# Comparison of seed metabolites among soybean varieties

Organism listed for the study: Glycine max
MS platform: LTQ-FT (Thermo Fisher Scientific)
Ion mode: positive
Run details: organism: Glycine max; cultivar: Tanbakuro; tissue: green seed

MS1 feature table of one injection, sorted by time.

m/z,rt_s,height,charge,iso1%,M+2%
609.306,2253,2.9e3,-,-,-
780.528,2253,1.5e3,-,-,-
625.249,2253,8.4e2,-,-,-
716.539,2253,8.4e2,-,-,-
1139.614,2255,2.0e3,-,-,-
1132.791,2255,1.6e3,-,-,-
239.143,2257,3.6e3,-,-,-
378.016,2257,2.4e3,-,-,-
236.184,2257,2.4e3,-,-,-
1215.752,2257,1.4e3,-,-,-
738.620,2257,1.2e3,-,-,-
239.138,2257,1.1e3,-,-,-
739.386,2257,1.0e3,-,-,-
478.311,2259,4.9e3,1,40,-
376.306,2259,4.3e3,-,-,-
478.318,2259,3.9e3,-,-,-
1118.775,2259,3.6e3,-,-,-
239.145,2259,2.6e3,-,-,-
740.479,2259,2.0e3,-,-,-
780.494,2259,1.9e3,-,-,-
1123.509,2259,1.3e3,-,-,-
1118.862,2259,1.3e3,-,-,-
478.325,2259,1.2e3,-,-,-
478.254,2259,1.2e3,-,-,-
709.502,2259,1.0e3,-,-,-
478.332,2259,9.2e2,-,-,-
738.319,2259,7.9e2,-,-,-
540.613,2261,4.7e3,-,-,-
780.568,2261,4.0e3,-,-,-
1010.503,2261,3.3e3,-,-,-
780.582,2261,1.9e3,-,-,-
1119.646,2261,1.8e3,-,-,-
1140.702,2261,1.5e3,-,-,-
780.606,2261,1.5e3,-,-,-
714.529,2261,1.3e3,-,-,-
610.260,2261,1.2e3,-,-,-
235.186,2261,1.1e3,-,-,-
376.048,2263,1.6e3,-,-,-
811.445,2263,1.3e3,-,-,-
369.255,2265,2.8e3,-,-,-
609.268,2265,2.2e3,-,-,-
379.030,2265,8.3e2,-,-,-
469.354,2267,3.0e3,-,-,-
738.573,2267,2.0e3,-,-,-
369.231,2267,1.4e3,-,-,-
860.538,2267,1.4e3,-,-,-
369.237,2267,1.1e3,-,-,-
738.386,2269,1.4e3,-,-,-
369.751,2269,1.3e3,-,-,-
811.374,2269,1.0e3,-,-,-
377.041,2272,2.4e3,-,-,-
703.511,2272,2.3e3,-,-,-
369.227,2272,1.3e3,-,-,-
738.675,2272,1.2e3,-,-,-
687.486,2272,1.2e3,-,-,-
235.184,2274,2.1e3,-,-,-
810.895,2274,1.4e3,-,-,-
609.243,2274,1.3e3,-,-,-
810.350,2274,1.1e3,-,-,-
738.400,2276,2.4e3,-,-,-
1477.009,2276,1.7e3,-,-,-
380.042,2276,1.1e3,-,-,-
738.639,2276,1.1e3,-,-,-
739.607,2276,1.0e3,-,-,-
380.027,2276,1.0e3,-,-,-
739.589,2276,9.8e2,-,-,-
369.245,2278,5.1e3,-,-,-
1141.659,2278,3.6e3,1,54,-
609.268,2278,2.1e3,-,-,-
369.270,2278,1.4e3,-,-,-
738.337,2278,1.2e3,-,-,-
738.369,2278,1.1e3,-,-,-
709.431,2278,1.0e3,-,-,-
376.019,2280,2.3e3,-,-,-
188.017,2280,1.0e3,-,-,-
518.353,2282,1.9e3,-,-,-
1133.839,2282,1.2e3,-,-,-
369.274,2282,1.1e3,-,-,-
1140.747,2282,9.2e2,-,-,-
1101.578,2284,1.9e3,1,51,-
1119.631,2284,1.9e3,-,-,-
369.260,2284,1.7e3,-,-,-
626.280,2286,2.5e3,-,-,-
380.038,2286,2.3e3,-,-,-
378.042,2286,2.0e3,-,-,-
711.461,2286,1.5e3,-,-,-
1140.617,2286,1.4e3,-,-,-
497.345,2286,1.3e3,-,-,-
810.792,2286,9.8e2,-,-,-
781.572,2288,3.4e3,-,-,-
1119.779,2288,3.1e3,-,-,-
574.358,2288,2.7e3,-,-,-
1118.642,2288,2.6e3,-,-,-
378.016,2288,2.5e3,-,-,-
518.312,2288,2.1e3,1,55,-
259.160,2288,2.1e3,-,-,-
738.603,2288,1.9e3,-,-,-
266.232,2288,1.8e3,-,-,-
1139.741,2288,1.7e3,-,-,-
781.587,2288,1.4e3,-,-,-
257.659,2290,3.6e3,-,-,-
1068.075,2290,3.2e3,-,-,-
497.337,2290,2.9e3,-,-,-
515.292,2290,1.8e3,-,-,-
1140.590,2290,1.6e3,-,-,-
248.660,2290,1.6e3,-,-,-
498.304,2290,1.5e3,-,-,-
740.440,2290,1.2e3,-,-,-
532.361,2292,5.1e3,1,55,70
532.320,2292,5.1e3,-,-,-
248.652,2292,5.0e3,-,-,-
532.335,2292,4.6e3,1,48,-
1252.776,2292,3.9e3,1,88,-
248.656,2292,3.8e3,-,-,-
248.654,2292,3.6e3,-,-,-
1252.882,2292,3.1e3,1,71,-
553.277,2292,2.9e3,-,-,-
257.656,2292,2.3e3,-,-,-
532.380,2292,2.1e3,-,-,-
1253.721,2292,2.1e3,-,-,-
1102.753,2292,2.0e3,-,-,-
740.552,2292,2.0e3,-,-,-
353.260,2292,1.9e3,-,-,-
257.661,2292,1.5e3,-,-,-
1123.763,2292,1.3e3,-,-,-
810.852,2292,1.1e3,-,-,-
235.187,2292,9.3e2,-,-,-
1118.814,2294,3.4e3,1,40,-
1123.595,2294,3.4e3,-,-,-
381.035,2294,2.8e3,-,-,-
266.170,2294,2.6e3,-,-,-
1101.534,2294,2.4e3,1,55,-
1101.786,2294,2.2e3,1,55,-
1104.706,2294,2.0e3,-,-,-
780.604,2294,1.8e3,-,-,-
1118.600,2294,1.7e3,-,-,-
1123.734,2294,1.7e3,-,-,-
376.048,2294,1.5e3,-,-,-
378.047,2294,1.3e3,-,-,-
1119.557,2294,1.2e3,-,-,-
715.490,2294,1.1e3,-,-,-
780.588,2296,2.0e3,-,-,-
376.019,2296,1.9e3,-,-,-
781.498,2296,1.5e3,-,-,-
478.304,2303,2.1e3,-,-,-
478.262,2303,1.5e3,-,-,-
478.278,2305,2.7e3,-,-,-
1215.793,2305,1.9e3,1,75,-
738.621,2305,1.4e3,-,-,-
685.499,2305,9.5e2,-,-,-
780.432,2305,9.1e2,-,-,-
709.516,2305,8.3e2,-,-,-
738.575,2307,2.9e3,-,-,-
390.267,2307,8.9e2,-,-,-
738.673,2307,7.5e2,-,-,-
369.245,2309,5.0e3,-,-,-
738.588,2309,2.1e3,-,-,-
717.527,2309,1.9e3,-,-,-
369.255,2311,3.8e3,2,32,-
555.294,2311,3.2e3,1,35,-
738.386,2311,1.3e3,-,-,-
700.491,2311,1.2e3,-,-,-
738.658,2311,7.5e2,-,-,-
573.304,2313,3.5e3,-,-,-
369.264,2313,1.5e3,-,-,-
738.352,2313,1.1e3,-,-,-
369.260,2316,1.5e3,-,-,-
369.250,2318,3.8e3,2,30,-
738.368,2318,1.2e3,-,-,-
742.541,2318,9.9e2,-,-,-
703.455,2318,9.2e2,-,-,-
246.170,2318,8.6e2,-,-,-
369.730,2318,8.0e2,-,-,-
369.212,2318,7.2e2,-,-,-
756.554,2320,1.3e3,-,-,-
378.015,2320,8.7e2,-,-,-
684.468,2322,1.4e3,-,-,-
449.266,2322,1.3e3,-,-,-
369.215,2322,8.5e2,-,-,-
246.155,2322,8.4e2,-,-,-
1133.710,2322,7.9e2,-,-,-
738.285,2322,7.7e2,-,-,-
369.747,2324,2.3e3,-,-,-
685.436,2324,1.2e3,-,-,-
599.423,2324,1.1e3,-,-,-
681.406,2326,1.9e3,-,-,-
532.329,2326,1.2e3,-,-,-
515.332,2328,3.0e3,-,-,-
761.449,2328,2.4e3,-,-,-
353.268,2328,1.9e3,-,-,-
236.183,2328,1.5e3,-,-,-
780.454,2328,1.2e3,-,-,-
615.404,2330,2.1e3,-,-,-
738.337,2330,9.9e2,-,-,-
780.589,2333,2.9e3,-,-,-
778.540,2333,1.5e3,-,-,-
376.018,2333,1.4e3,-,-,-
1132.791,2333,1.3e3,-,-,-
369.274,2333,1.3e3,-,-,-
810.327,2333,1.1e3,-,-,-
